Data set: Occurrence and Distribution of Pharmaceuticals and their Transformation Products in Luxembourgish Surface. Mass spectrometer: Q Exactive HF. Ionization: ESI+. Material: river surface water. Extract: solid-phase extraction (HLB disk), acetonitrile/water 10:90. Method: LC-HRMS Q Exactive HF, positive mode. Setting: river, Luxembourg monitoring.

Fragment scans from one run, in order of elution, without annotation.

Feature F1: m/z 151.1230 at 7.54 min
56.942 4
72.937 8
74.953 3
86.953 3
88.969 10
90.948 24
95.086 2
102.948 7
104.964 100
106.979 3
108.958 7
118.979 17
119.019 3
120.958 3
122.974 48
133.040 3
136.990 22
151.123 71

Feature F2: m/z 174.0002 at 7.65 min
116.966 16
117.966 6
130.982 10
131.953 9
131.982 9
132.081 6
144.998 3
145.997 8
157.997 5
159.013 15
159.985 13
160.014 100

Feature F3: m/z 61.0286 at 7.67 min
61.011 17
61.029 27
61.040 100
61.065 27
61.084 16

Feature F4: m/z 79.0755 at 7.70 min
61.011 34
62.019 9
62.990 3
63.998 100

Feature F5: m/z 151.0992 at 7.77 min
56.942 4
72.937 7
74.953 3
86.953 3
88.969 11
90.948 22
95.086 2
102.948 7
104.964 100
106.979 2
108.958 6
118.979 18
119.019 4
120.958 2
122.974 44
123.081 2
136.076 34
136.990 23
151.099 25

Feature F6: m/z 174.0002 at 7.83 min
116.966 13
117.966 5
130.982 7
131.953 7
131.982 7
132.081 6
144.998 3
145.997 8
157.997 4
159.013 15
159.985 9
160.014 100

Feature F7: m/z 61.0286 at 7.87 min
61.011 21
61.029 30
61.040 100
61.065 30
61.084 23

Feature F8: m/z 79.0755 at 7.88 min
61.011 35
62.019 9
62.990 4
63.998 100

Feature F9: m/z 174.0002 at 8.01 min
116.966 12
117.966 6
130.982 8
131.954 7
131.982 8
132.081 7
144.998 3
145.997 9
157.997 5
159.013 15
159.985 10
160.014 100

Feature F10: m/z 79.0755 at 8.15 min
61.011 34
62.019 9
62.990 3
63.998 100

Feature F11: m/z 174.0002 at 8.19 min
116.966 11
117.966 5
130.982 7
131.953 5
131.982 8
132.081 6
144.998 3
145.997 8
157.997 5
159.013 16
159.985 9
160.014 100

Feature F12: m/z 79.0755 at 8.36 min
61.011 34
62.019 8
62.990 4
63.998 100

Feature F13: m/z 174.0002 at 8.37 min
116.966 12
117.966 5
130.982 7
131.953 5
131.982 7
132.081 5
144.998 3
145.997 7
157.999 4
159.013 14
159.985 9
160.014 100

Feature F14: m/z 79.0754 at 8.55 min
61.011 35
62.019 8
62.990 4
63.998 100

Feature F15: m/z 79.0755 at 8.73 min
61.011 34
62.019 8
62.990 4
63.998 100

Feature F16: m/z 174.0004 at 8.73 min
116.966 11
117.966 5
130.982 7
131.954 5
131.982 8
132.081 5
144.998 3
145.997 7
157.997 5
159.013 15
159.985 8
160.014 100

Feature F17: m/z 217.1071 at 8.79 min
55.054 3
83.049 7
83.086 5
85.065 5
87.044 3
89.023 3
89.060 3
101.060 4
111.044 23
127.075 4
129.055 8
155.070 100
171.117 2
173.081 23
181.050 3
188.925 2
199.097 6
217.107 75

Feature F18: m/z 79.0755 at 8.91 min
61.011 34
62.019 9
62.990 3
63.998 100

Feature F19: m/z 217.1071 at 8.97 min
55.055 3
83.049 9
83.086 6
85.065 5
87.044 3
89.024 3
89.060 3
101.060 4
111.044 25
111.081 3
127.076 3
129.055 6
155.071 100
171.117 2
173.081 22
175.112 2
189.128 2
199.097 5
217.107 68

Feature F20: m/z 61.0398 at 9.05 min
61.011 24
61.029 23
61.040 100
61.065 64
61.084 29

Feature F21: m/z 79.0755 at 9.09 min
61.011 35
62.019 8
62.990 4
63.998 100

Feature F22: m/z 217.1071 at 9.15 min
55.054 4
83.049 7
83.086 5
85.065 5
87.044 4
89.024 3
89.060 4
101.060 5
111.044 22
127.075 4
129.055 7
155.071 100
157.102 2
171.117 2
173.081 20
189.103 3
199.097 5
217.107 74

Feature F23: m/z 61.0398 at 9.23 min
61.011 27
61.029 23
61.040 100
61.065 78
61.084 34

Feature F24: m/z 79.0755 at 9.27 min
61.011 34
62.019 9
62.990 4
63.998 100

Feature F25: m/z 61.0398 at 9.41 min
61.011 27
61.029 22
61.040 100
61.065 96
61.084 37

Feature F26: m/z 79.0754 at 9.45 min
61.011 33
62.019 8
62.990 3
63.998 100

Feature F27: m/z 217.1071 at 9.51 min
55.055 3
56.050 5
83.049 7
83.086 5
85.065 5
87.044 4
89.023 3
89.060 3
96.068 3
101.060 4
111.044 25
111.080 3
127.075 4
129.055 9
141.066 7
144.081 4
155.070 100
173.081 23
199.097 5
199.112 2
217.107 76

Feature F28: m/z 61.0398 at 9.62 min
58.036 1
61.040 100

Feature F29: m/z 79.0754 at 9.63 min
61.011 34
62.019 8
62.990 3
63.998 100

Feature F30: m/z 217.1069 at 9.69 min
55.055 4
83.049 8
83.086 5
85.065 5
87.044 3
89.023 4
89.060 2
101.060 4
111.044 27
111.080 2
127.076 5
129.055 9
155.070 100
172.112 13
173.081 24
199.097 4
217.107 74

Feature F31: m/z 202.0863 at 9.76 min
156.102 1
184.076 1
184.097 1
202.087 100

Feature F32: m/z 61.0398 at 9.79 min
61.011 31
61.029 18
61.040 85
61.065 100
61.084 37

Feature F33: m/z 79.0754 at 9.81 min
61.011 34
62.019 9
62.990 3
63.998 100

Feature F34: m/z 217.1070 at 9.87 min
55.055 4
83.049 6
83.086 5
85.065 5
87.044 4
89.023 4
89.060 3
101.060 5
111.044 24
111.081 2
127.075 4
129.055 8
155.071 100
158.060 10
171.092 3
171.117 2
173.081 21
175.112 2
188.925 2
189.091 2
189.128 2
199.087 3
199.097 5
217.106 81

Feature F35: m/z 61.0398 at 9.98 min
61.011 24
61.029 15
61.040 67
61.065 100
61.084 28

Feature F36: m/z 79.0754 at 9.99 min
61.011 35
62.019 8
62.990 4
63.998 100

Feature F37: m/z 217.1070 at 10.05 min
55.054 5
83.049 7
83.086 5
85.065 5
87.044 4
89.023 3
89.060 4
101.060 4
111.044 23
111.081 2
127.075 5
129.055 8
155.070 100
171.117 2
173.081 22
187.087 3
189.091 3
199.087 4
199.097 5
199.112 2
217.107 76

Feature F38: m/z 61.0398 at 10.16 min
61.011 30
61.029 17
61.040 76
61.065 100
61.084 37

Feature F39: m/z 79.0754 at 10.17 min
61.011 35
62.019 9
62.990 4
63.998 100

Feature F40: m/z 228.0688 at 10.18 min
57.070 1
60.045 5
71.086 1
135.068 1
150.055 9
163.063 2
168.066 1
181.074 11
184.087 2
198.076 23
210.076 1
210.113 1
214.054 1
228.069 100
